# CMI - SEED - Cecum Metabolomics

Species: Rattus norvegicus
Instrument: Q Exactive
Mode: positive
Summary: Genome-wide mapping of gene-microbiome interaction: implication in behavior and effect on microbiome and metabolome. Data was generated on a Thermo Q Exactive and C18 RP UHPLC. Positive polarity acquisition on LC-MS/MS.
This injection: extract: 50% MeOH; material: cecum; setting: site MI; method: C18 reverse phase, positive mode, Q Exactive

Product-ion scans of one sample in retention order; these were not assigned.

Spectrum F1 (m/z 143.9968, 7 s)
peaks <- data.frame(masses = c(84.9377, 84.9598, 97.0076, 102.9481, 102.9702, 120.0235, 120.9809, 121.9664, 122.0192),
  heights = c(4, 100, 11, 5, 19, 32, 4, 10, 35))

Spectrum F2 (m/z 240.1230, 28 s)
peaks <- data.frame(masses = c(55.0547, 58.0656, 70.0654, 72.0810, 82.0653, 83.0491, 84.0446, 84.0809, 87.0441, 96.0811, 101.0598, 102.0913, 113.1072, 114.0661, 122.0600, 129.1019, 130.0867, 136.0759, 139.0868, 140.0340, 140.0704, 150.0559, 194.0802, 195.1130, 222.1122, 223.1087, 223.1441, 240.1212),
  heights = c(15, 5, 12, 12, 6, 6, 6, 25, 6, 4, 42, 6, 6, 4, 29, 6, 4, 13, 5, 7, 32, 5, 5, 5, 33, 6, 19, 100))

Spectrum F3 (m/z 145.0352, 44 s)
peaks <- data.frame(masses = c(84.9598, 86.0967, 97.0075, 121.9661, 122.0192),
  heights = c(25, 3, 6, 12, 100))

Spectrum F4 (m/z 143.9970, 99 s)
peaks <- data.frame(masses = c(84.9598, 97.0077, 102.0131, 102.9703, 120.0236, 120.9812, 121.9661, 122.0193),
  heights = c(100, 10, 5, 18, 39, 5, 10, 40))

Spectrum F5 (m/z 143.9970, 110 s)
peaks <- data.frame(masses = c(78.9975, 84.9599, 97.0077, 102.9704, 120.0237, 120.9811, 121.9663, 122.0192),
  heights = c(4, 100, 16, 17, 46, 6, 12, 40))

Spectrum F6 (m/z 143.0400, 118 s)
peaks <- data.frame(masses = c(60.9582, 78.9972, 84.9598, 86.0965, 97.0076, 102.0132, 102.9701, 120.0237, 120.9812),
  heights = c(3, 7, 80, 6, 27, 9, 16, 100, 6))

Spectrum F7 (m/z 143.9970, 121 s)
peaks <- data.frame(masses = c(84.9599, 97.0077, 102.9704, 120.0237, 121.9661, 122.0193),
  heights = c(100, 15, 19, 54, 22, 65))

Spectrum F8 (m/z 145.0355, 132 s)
peaks <- data.frame(masses = c(62.9295, 84.9599, 97.0074, 121.9662, 122.0193),
  heights = c(5, 18, 9, 35, 100))

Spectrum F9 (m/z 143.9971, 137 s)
peaks <- data.frame(masses = c(62.9295, 78.9973, 84.9599, 86.0967, 97.0077, 102.0131, 102.9702, 120.0237, 120.9809, 121.9663, 122.0193),
  heights = c(6, 6, 100, 3, 18, 6, 19, 58, 7, 25, 68))

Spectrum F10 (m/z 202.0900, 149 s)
peaks <- data.frame(masses = c(86.0964, 160.0759, 161.0791, 170.0603, 173.1287, 202.0868),
  heights = c(13, 100, 4, 10, 4, 14))

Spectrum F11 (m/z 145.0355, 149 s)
peaks <- data.frame(masses = c(62.9297, 84.9598, 97.0076, 103.9558, 121.9662, 122.0193),
  heights = c(6, 10, 9, 4, 39, 100))

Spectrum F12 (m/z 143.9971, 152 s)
peaks <- data.frame(masses = c(62.9296, 78.9973, 84.9599, 86.0966, 97.0078, 102.0132, 102.9704, 120.0237, 120.9809, 121.9663, 122.0193),
  heights = c(6, 3, 100, 10, 18, 8, 23, 69, 3, 34, 74))

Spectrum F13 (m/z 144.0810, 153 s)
peaks <- data.frame(masses = c(62.9297, 72.0814, 84.9598, 86.0968, 97.0077, 102.9703, 103.9559, 120.0237, 120.9810, 121.9662, 122.0193, 144.0809),
  heights = c(9, 3, 90, 3, 13, 16, 3, 19, 3, 46, 100, 46))

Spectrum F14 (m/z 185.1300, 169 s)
peaks <- data.frame(masses = c(72.0811, 84.9599, 86.0966, 157.1341),
  heights = c(16, 35, 100, 4))

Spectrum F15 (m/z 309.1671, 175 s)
peaks <- data.frame(masses = c(61.0717, 70.0655, 86.0963, 136.0759, 309.1652),
  heights = c(3, 5, 5, 5, 100))

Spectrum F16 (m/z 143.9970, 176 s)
peaks <- data.frame(masses = c(60.9580, 62.9294, 78.9973, 84.9598, 86.0966, 97.0077, 102.0131, 102.9702, 103.9556, 120.0236, 121.9661, 122.0193),
  heights = c(4, 9, 7, 100, 4, 23, 9, 19, 8, 75, 52, 82))

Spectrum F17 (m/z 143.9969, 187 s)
peaks <- data.frame(masses = c(60.9582, 62.9295, 78.9972, 84.9598, 97.0076, 102.0130, 102.9701, 103.0542, 103.9556, 120.0236, 121.9662, 122.0192),
  heights = c(7, 13, 7, 100, 32, 11, 17, 8, 7, 90, 65, 91))

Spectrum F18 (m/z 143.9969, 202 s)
peaks <- data.frame(masses = c(60.9581, 62.9295, 78.9972, 84.9598, 97.0076, 102.0130, 102.9702, 103.0543, 103.9557, 120.0236, 121.9661, 122.0192),
  heights = c(7, 10, 3, 100, 25, 6, 15, 7, 3, 80, 64, 77))

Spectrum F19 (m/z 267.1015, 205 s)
peaks <- data.frame(masses = c(59.0645, 65.9132, 75.9434, 105.8766, 107.0492, 173.0590, 207.0806, 221.0963, 225.0914, 239.1088, 249.0904, 249.1481, 267.0991),
  heights = c(4, 4, 4, 4, 20, 6, 8, 31, 34, 5, 43, 9, 100))

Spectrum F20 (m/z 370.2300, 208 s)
peaks <- data.frame(masses = c(102.0072, 185.1297, 283.0535, 370.2264),
  heights = c(9, 10, 10, 100))

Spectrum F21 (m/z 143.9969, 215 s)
peaks <- data.frame(masses = c(60.9581, 60.9869, 62.9294, 78.9971, 79.0181, 84.9598, 97.0076, 102.0131, 102.9704, 103.0541, 103.9555, 120.0235, 120.9809, 121.9661, 122.0192),
  heights = c(8, 4, 12, 4, 9, 100, 27, 7, 16, 4, 9, 78, 4, 81, 99))

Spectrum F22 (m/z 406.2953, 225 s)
peaks <- data.frame(masses = c(108.9789, 148.0068, 171.0536, 353.2466, 388.2877, 406.2991),
  heights = c(5, 6, 6, 7, 34, 100))

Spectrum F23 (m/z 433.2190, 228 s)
peaks <- data.frame(masses = c(154.0677, 194.0806, 200.2083, 286.9596, 433.2232),
  heights = c(10, 12, 11, 11, 100))

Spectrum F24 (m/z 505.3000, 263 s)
peaks <- data.frame(masses = c(60.0684, 83.0496, 91.1250, 95.0856, 105.0696, 107.0856, 109.1018, 119.0854, 121.1012, 125.1161, 134.8700, 145.1014, 159.1163, 161.1331, 168.8844, 189.1650, 209.0976, 355.2626, 407.3149),
  heights = c(32, 46, 39, 75, 52, 77, 55, 55, 49, 38, 43, 51, 60, 93, 39, 47, 48, 100, 42))

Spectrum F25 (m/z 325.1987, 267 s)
peaks <- data.frame(masses = c(145.9389, 205.7859, 232.8895, 325.1979),
  heights = c(3, 3, 3, 100))

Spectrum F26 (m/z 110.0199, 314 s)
peaks <- data.frame(masses = c(67.0546, 72.9374, 77.9990, 81.0701, 87.0041, 96.0092),
  heights = c(9, 4, 11, 4, 100, 10))

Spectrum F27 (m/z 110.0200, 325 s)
peaks <- data.frame(masses = c(67.0545, 72.9375, 77.9989, 81.0699, 87.0041, 96.0092),
  heights = c(8, 3, 11, 3, 100, 11))

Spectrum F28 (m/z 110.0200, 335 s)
peaks <- data.frame(masses = c(67.0546, 72.9375, 77.9990, 87.0042, 96.0094),
  heights = c(6, 4, 9, 100, 10))

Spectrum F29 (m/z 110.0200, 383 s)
peaks <- data.frame(masses = c(67.0547, 69.0450, 72.9375, 77.9990, 86.0066, 87.0041, 96.0092),
  heights = c(10, 4, 4, 11, 3, 100, 11))

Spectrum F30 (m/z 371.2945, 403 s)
peaks <- data.frame(masses = c(67.0545, 81.0699, 93.0700, 95.0855, 105.0702, 107.0854, 109.1011, 119.0857, 120.1426, 121.1013, 133.1010, 135.1167, 147.1169, 149.1329, 161.1321, 163.1487, 173.1320, 175.1487, 187.1474, 189.1625, 209.1517, 215.1803, 229.1931, 235.1681, 261.1844, 321.2592, 371.2993),
  heights = c(8, 92, 37, 39, 11, 36, 35, 14, 8, 37, 34, 37, 37, 20, 15, 15, 11, 17, 11, 13, 9, 11, 10, 31, 15, 10, 100))
